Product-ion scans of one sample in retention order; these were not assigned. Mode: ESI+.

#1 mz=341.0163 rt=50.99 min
strong (>30%): 324.996 326.031
medium (5-30%): 109.139 111.117
weak (<5%): 265.316 326.930

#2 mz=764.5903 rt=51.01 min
strong (>30%): 579.571 623.540 706.549
medium (5-30%): 184.026 577.542 578.701
weak (<5%): 746.706 764.593

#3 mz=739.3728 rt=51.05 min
strong (>30%): 184.073
medium (5-30%): 155.010 185.076 311.257 312.260 598.488 648.424
weak (<5%): 121.101 211.035 647.419

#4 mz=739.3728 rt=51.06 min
strong (>30%): 598.542 722.305
medium (5-30%): 648.496
weak (<5%): 184.055 597.516

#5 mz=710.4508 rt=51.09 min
strong (>30%): 184.073 185.076 186.077
medium (5-30%): 187.081
weak (<5%): 124.999

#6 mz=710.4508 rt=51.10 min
strong (>30%): 647.505
medium (5-30%): 184.038 185.077 186.037
weak (<5%): 187.108 654.590 692.840 693.652

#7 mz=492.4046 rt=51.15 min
strong (>30%): 437.167 447.358 474.481
medium (5-30%): 439.276 475.539
weak (<5%): 123.126 451.341

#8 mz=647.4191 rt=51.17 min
strong (>30%): 535.295 591.358 647.420
medium (5-30%): 479.233

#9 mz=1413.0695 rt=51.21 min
strong (>30%): 706.536 707.517
medium (5-30%): 720.552 721.580 889.606 890.640
weak (<5%): 891.642

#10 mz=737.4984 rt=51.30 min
strong (>30%): 552.472 679.483
medium (5-30%): 184.102 719.977
weak (<5%): 478.439 681.525 720.728

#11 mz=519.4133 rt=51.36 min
strong (>30%): 501.499
medium (5-30%): 151.026 461.461 463.288 483.518 502.478
weak (<5%): 193.157 393.391 489.429

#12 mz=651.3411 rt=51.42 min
strong (>30%): 295.292 634.239
medium (5-30%): 277.295 322.001 594.454 595.377
weak (<5%): 632.604

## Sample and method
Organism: Homo sapiens
Instrument: LTQ Orbitrap Velos
Extract: MPLEx chloroform phase (lipids)
Time: 12 h
Method: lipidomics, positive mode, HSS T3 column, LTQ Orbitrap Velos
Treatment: icMERS-CoV infection
Material: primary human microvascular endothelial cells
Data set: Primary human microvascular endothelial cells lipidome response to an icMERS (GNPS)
